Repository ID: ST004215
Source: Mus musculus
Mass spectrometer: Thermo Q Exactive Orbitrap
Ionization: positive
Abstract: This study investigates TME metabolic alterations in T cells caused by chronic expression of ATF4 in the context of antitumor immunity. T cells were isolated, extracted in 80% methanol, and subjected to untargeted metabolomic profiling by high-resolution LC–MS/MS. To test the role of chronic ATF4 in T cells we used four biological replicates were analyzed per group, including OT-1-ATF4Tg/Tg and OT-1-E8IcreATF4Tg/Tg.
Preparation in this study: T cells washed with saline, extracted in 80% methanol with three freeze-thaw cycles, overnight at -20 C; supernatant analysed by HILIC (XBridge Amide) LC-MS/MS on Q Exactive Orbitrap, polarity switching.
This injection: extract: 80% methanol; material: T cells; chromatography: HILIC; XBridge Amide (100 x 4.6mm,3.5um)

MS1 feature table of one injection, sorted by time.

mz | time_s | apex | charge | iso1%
718.947 | 696 | 2.7e5 | - | -
472.939 | 696 | 2.4e5 | - | -
800.949 | 696 | 2.4e5 | - | -
146.025 | 696 | 1.8e5 | - | -
270.957 | 696 | 1.8e5 | - | -
342.930 | 696 | 1.7e5 | - | -
244.960 | 696 | 9.0e4 | - | -
344.928 | 696 | 8.2e4 | - | -
638.923 | 696 | 7.5e4 | - | -
64.014 | 698 | 3.3e5 | - | -
82.945 | 698 | 2.6e5 | - | -
146.012 | 698 | 2.2e5 | - | -
356.045 | 698 | 8.2e4 | - | -
180.922 | 698 | 7.6e4 | - | -
269.013 | 699 | 5.6e5 | - | -
104.988 | 699 | 4.7e5 | - | -
121.974 | 699 | 2.7e5 | - | -
104.986 | 699 | 2.1e5 | - | -
203.977 | 699 | 1.7e5 | - | -
202.943 | 699 | 1.7e5 | - | -
132.987 | 699 | 1.3e5 | - | -
123.971 | 699 | 9.1e4 | - | -
243.965 | 699 | 7.8e4 | - | -
104.980 | 701 | 1.8e5 | - | -
424.933 | 701 | 1.3e5 | - | -
596.928 | 701 | 6.2e4 | - | -
186.984 | 703 | 5.4e5 | - | -
368.972 | 703 | 4.5e5 | - | -
174.014 | 703 | 2.8e5 | - | -
645.997 | 703 | 1.6e5 | - | -
882.952 | 703 | 1.3e5 | - | -
215.040 | 703 | 1.1e5 | - | -
542.962 | 703 | 8.8e4 | - | -
228.992 | 703 | 5.9e4 | - | -
858.990 | 704 | 2.6e5 | - | -
134.019 | 704 | 2.5e5 | - | -
175.034 | 704 | 2.4e5 | - | -
186.978 | 704 | 2.1e5 | - | -
218.009 | 704 | 1.7e5 | - | -
120.987 | 704 | 1.5e5 | - | -
257.037 | 704 | 1.2e5 | - | -
292.053 | 704 | 9.9e4 | - | -
614.984 | 704 | 8.8e4 | - | -
204.061 | 704 | 8.2e4 | - | -
186.958 | 704 | 7.7e4 | - | -
622.973 | 704 | 7.0e4 | - | -
105.004 | 706 | 1.9e5 | - | -
576.478 | 708 | 1.4e5 | - | -
776.988 | 709 | 3.7e5 | - | -
105.000 | 709 | 2.1e5 | - | -
613.986 | 709 | 2.0e5 | - | -
587.956 | 709 | 1.6e5 | - | -
338.019 | 709 | 1.5e5 | - | -
546.997 | 709 | 1.5e5 | - | -
792.961 | 709 | 1.3e5 | - | -
162.014 | 709 | 1.0e5 | - | -
583.963 | 709 | 1.0e5 | - | -
202.990 | 709 | 9.9e4 | - | -
187.064 | 709 | 8.6e4 | - | -
164.948 | 711 | 3.5e5 | - | -
185.165 | 711 | 3.1e5 | - | -
259.072 | 711 | 9.9e4 | - | -
179.064 | 711 | 9.0e4 | - | -
339.040 | 711 | 9.0e4 | - | -
64.002 | 711 | 8.3e4 | - | -
146.025 | 713 | 2.8e5 | - | -
187.026 | 713 | 2.2e5 | - | -
203.077 | 713 | 1.0e5 | - | -
105.038 | 714 | 2.4e5 | - | -
247.016 | 714 | 2.1e5 | - | -
256.017 | 714 | 1.5e5 | - | -
868.956 | 714 | 1.2e5 | - | -
269.018 | 716 | 4.1e5 | - | -
300.012 | 716 | 2.6e5 | - | -
268.915 | 716 | 2.4e5 | - | -
187.014 | 716 | 2.3e5 | - | -
120.003 | 716 | 2.2e5 | - | -
535.476 | 716 | 1.7e5 | - | -
177.069 | 716 | 1.6e5 | - | -
821.984 | 716 | 1.4e5 | - | -
104.983 | 716 | 1.4e5 | - | -
622.974 | 716 | 1.1e5 | - | -
492.942 | 717 | 2.0e5 | - | -
710.960 | 717 | 1.6e5 | - | -
645.997 | 717 | 1.5e5 | - | -
686.998 | 717 | 1.1e5 | - | -
395.410 | 717 | 1.0e5 | - | -
186.965 | 719 | 3.4e5 | - | -
64.010 | 719 | 2.2e5 | - | -
268.947 | 719 | 2.1e5 | - | -
472.000 | 719 | 1.7e5 | - | -
259.052 | 719 | 1.0e5 | - | -
104.987 | 721 | 4.9e5 | - | -
352.980 | 721 | 3.2e5 | - | -
186.980 | 721 | 2.9e5 | - | -
450.018 | 721 | 1.8e5 | - | -
199.107 | 721 | 1.5e5 | - | -
284.009 | 721 | 1.3e5 | - | -
62.060 | 721 | 7.4e4 | - | -
493.982 | 722 | 2.3e5 | - | -
556.994 | 722 | 1.3e5 | - | -
104.963 | 722 | 1.2e5 | - | -
227.991 | 724 | 5.1e5 | 1 | 24
269.022 | 724 | 3.0e5 | - | -
555.966 | 724 | 2.8e5 | - | -
322.970 | 724 | 2.3e5 | - | -
350.972 | 724 | 2.1e5 | - | -
147.016 | 724 | 2.0e5 | - | -
258.980 | 724 | 1.7e5 | - | -
540.972 | 724 | 1.6e5 | - | -
464.018 | 724 | 1.6e5 | - | -
644.931 | 724 | 1.4e5 | - | -
198.209 | 724 | 1.3e5 | - | -
837.956 | 724 | 1.2e5 | - | -
130.958 | 724 | 1.1e5 | - | -
197.129 | 724 | 1.1e5 | - | -
164.930 | 724 | 8.2e4 | - | -
64.014 | 726 | 5.2e5 | - | -
616.977 | 726 | 3.4e5 | - | -
146.013 | 726 | 3.2e5 | - | -
136.006 | 726 | 2.4e5 | - | -
714.953 | 726 | 2.3e5 | - | -
851.002 | 726 | 1.6e5 | - | -
138.091 | 726 | 1.5e5 | - | -
518.014 | 726 | 1.3e5 | - | -
623.953 | 726 | 1.0e5 | - | -
177.050 | 727 | 1.8e5 | - | -
818.972 | 727 | 1.4e5 | - | -
105.021 | 727 | 1.2e5 | - | -
82.053 | 727 | 7.6e4 | - | -
867.478 | 729 | 1.9e5 | - | -
340.983 | 729 | 1.4e5 | - | -
444.970 | 729 | 9.4e4 | - | -
294.964 | 731 | 2.6e5 | - | -
657.978 | 731 | 2.3e5 | - | -
236.998 | 731 | 1.8e5 | - | -
433.044 | 731 | 1.6e5 | - | -
292.053 | 731 | 1.2e5 | - | -
600.017 | 731 | 1.1e5 | - | -
160.034 | 731 | 1.1e5 | - | -
328.954 | 732 | 3.0e5 | - | -
187.023 | 732 | 2.9e5 | - | -
105.004 | 732 | 2.4e5 | - | -
132.097 | 732 | 1.8e5 | - | -
622.950 | 734 | 5.2e5 | - | -
673.952 | 734 | 2.8e5 | - | -
410.956 | 734 | 2.5e5 | - | -
515.047 | 734 | 2.4e5 | - | -
64.022 | 734 | 1.9e5 | - | -
574.963 | 734 | 1.4e5 | - | -
187.064 | 734 | 1.3e5 | - | -
148.023 | 735 | 2.2e5 | - | -
392.027 | 735 | 1.9e5 | - | -
147.168 | 735 | 1.3e5 | - | -
256.999 | 735 | 1.1e5 | - | -
229.025 | 737 | 4.6e5 | - | -
169.980 | 737 | 2.0e5 | - | -
814.997 | 737 | 1.8e5 | - | -
755.954 | 737 | 1.7e5 | - | -
669.959 | 737 | 1.4e5 | - | -
546.021 | 737 | 1.3e5 | - | -
621.975 | 739 | 5.7e5 | - | -
351.019 | 739 | 5.4e5 | - | -
572.966 | 739 | 5.0e5 | - | -
654.967 | 739 | 2.9e5 | - | -
268.950 | 739 | 2.6e5 | - | -
216.022 | 739 | 1.7e5 | - | -
354.009 | 739 | 1.7e5 | - | -
591.949 | 739 | 1.7e5 | - | -
550.949 | 739 | 1.5e5 | - | -
298.025 | 739 | 1.4e5 | - | -
257.037 | 739 | 1.2e5 | - | -
63.109 | 739 | 9.0e4 | - | -
600.969 | 740 | 3.3e5 | - | -
472.997 | 740 | 3.1e5 | - | -
786.954 | 740 | 2.8e5 | - | -
698.979 | 740 | 2.4e5 | - | -
210.050 | 740 | 2.1e5 | - | -
174.128 | 740 | 1.7e5 | - | -
284.009 | 740 | 1.6e5 | - | -
780.984 | 740 | 1.5e5 | - | -
202.155 | 740 | 1.5e5 | - | -
800.949 | 740 | 1.3e5 | - | -
255.986 | 740 | 1.3e5 | - | -
68.996 | 740 | 1.0e5 | - | -
444.985 | 742 | 5.7e5 | - | -
575.976 | 742 | 4.8e5 | - | -
739.980 | 742 | 1.9e5 | - | -
645.998 | 742 | 1.8e5 | - | -
682.969 | 742 | 1.4e5 | - | -
123.084 | 742 | 1.2e5 | - | -
528.479 | 744 | 2.4e5 | - | -
271.981 | 744 | 2.3e5 | - | -
268.966 | 744 | 2.0e5 | - | -
704.979 | 744 | 1.7e5 | - | -
88.112 | 744 | 1.4e5 | - | -
64.021 | 744 | 1.3e5 | - | -
77.969 | 745 | 2.0e5 | - | -
62.486 | 745 | 8.9e4 | - | -
186.966 | 747 | 3.5e5 | - | -
